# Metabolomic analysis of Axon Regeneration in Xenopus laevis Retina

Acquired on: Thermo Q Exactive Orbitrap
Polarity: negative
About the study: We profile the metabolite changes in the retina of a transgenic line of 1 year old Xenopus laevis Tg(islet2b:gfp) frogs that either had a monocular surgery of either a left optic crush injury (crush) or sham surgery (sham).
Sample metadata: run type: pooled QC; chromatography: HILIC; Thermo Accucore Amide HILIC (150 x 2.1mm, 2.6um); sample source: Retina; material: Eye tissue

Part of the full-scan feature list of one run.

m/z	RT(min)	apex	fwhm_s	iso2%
170.943	0.76	1.0e4	6	-
387.078	0.76	9.8e3	7	-
248.887	0.76	9.7e3	4	-
436.071	0.76	9.7e3	6	-
264.934	0.76	9.3e3	8	-
117.018	0.76	9.2e3	4	-
321.103	0.76	9.2e3	6	-
250.800	0.76	8.8e3	13	-
332.922	0.76	8.8e3	4	-
119.946	0.76	8.6e3	12	-
257.919	0.76	8.2e3	4	-
325.833	0.76	7.6e3	6	-
134.848	0.76	7.4e3	7	-
472.038	0.76	7.3e3	6	-
182.810	0.76	6.8e3	5	-
225.897	0.76	6.6e3	20	-
258.046	0.76	6.5e3	6	-
221.795	0.76	5.8e3	7	-
172.063	0.76	5.4e3	5	-
265.951	0.76	5.3e3	8	-
318.087	0.76	5.2e3	8	-
134.870	0.76	5.0e3	7	-
87.715	0.76	4.6e3	12	-
172.093	0.78	8.1e3	10	-
287.746	0.80	6.9e3	5	-
289.743	0.80	6.8e3	5	-
137.008	0.81	2.4e4	3	-
173.084	0.81	2.2e4	5	-
102.956	0.81	2.1e4	4	-
91.004	0.81	1.9e4	6	-
91.004	0.81	1.6e4	9	-
92.006	0.81	7.0e3	15	-
164.004	0.83	5.1e4	4	-
257.768	0.85	7.2e4	6	-
226.978	0.85	2.8e4	5	-
308.917	0.85	2.2e4	9	-
438.243	0.85	1.9e4	14	-
156.876	0.85	1.8e4	12	-
267.813	0.85	1.7e4	8	-
259.766	0.85	1.7e4	6	-
484.264	0.85	1.5e4	40	-
182.873	0.85	1.4e4	4	-
276.779	0.85	1.3e4	8	-
269.811	0.85	1.3e4	6	-
278.777	0.85	1.2e4	9	-
423.223	0.85	1.1e4	47	-
216.877	0.85	9.2e3	17	-
264.008	0.85	4.7e3	10	-
236.758	0.87	3.3e4	9	-
123.910	0.87	1.2e4	12	-
238.756	0.87	8.6e3	8	-
199.823	0.87	7.0e3	8	-
197.801	0.87	4.6e3	23	-
172.867	0.88	6.9e4	6	-
247.809	0.88	1.4e4	5	-
159.866	0.88	9.7e3	12	-
280.774	0.88	4.8e3	9	-
190.928	0.90	8.8e4	6	-
164.004	0.92	6.4e4	5	-
191.854	0.92	3.0e4	5	-
134.861	0.92	1.6e4	10	-
324.699	0.92	4.7e3	9	-
311.169	0.94	8.7e4	22	6
180.972	0.94	6.9e4	4	-
191.000	0.94	6.2e4	10	-
137.008	0.94	5.5e4	3	-
248.960	0.94	4.7e4	4	-
92.006	0.94	4.7e4	7	-
189.931	0.94	4.6e4	5	-
339.200	0.94	4.3e4	20	-
135.970	0.94	4.3e4	12	-
297.153	0.94	4.3e4	19	-
129.975	0.94	3.9e4	4	-
196.811	0.94	3.9e4	8	-
123.901	0.94	3.9e4	7	-
206.012	0.94	3.5e4	36	-
82.971	0.94	3.5e4	8	-
247.809	0.94	3.5e4	17	-
183.847	0.94	3.5e4	5	-
126.880	0.94	3.3e4	10	-
190.957	0.94	2.8e4	10	-
128.877	0.94	2.6e4	17	-
186.045	0.94	2.5e4	15	-
142.896	0.94	2.5e4	8	-
498.280	0.94	2.3e4	28	-
200.805	0.94	2.2e4	13	-
185.845	0.94	2.1e4	7	-
132.869	0.94	2.1e4	6	-
182.874	0.94	1.9e4	7	-
156.995	0.94	1.8e4	21	-
316.948	0.94	1.8e4	6	-
293.179	0.94	1.7e4	19	-
134.867	0.94	1.6e4	7	-
249.808	0.94	1.5e4	23	-
171.870	0.94	1.5e4	6	-
488.074	0.94	1.4e4	22	-
215.073	0.94	1.3e4	18	-
87.002	0.94	1.3e4	22	-
168.875	0.94	1.3e4	9	-
201.057	0.94	1.2e4	18	-
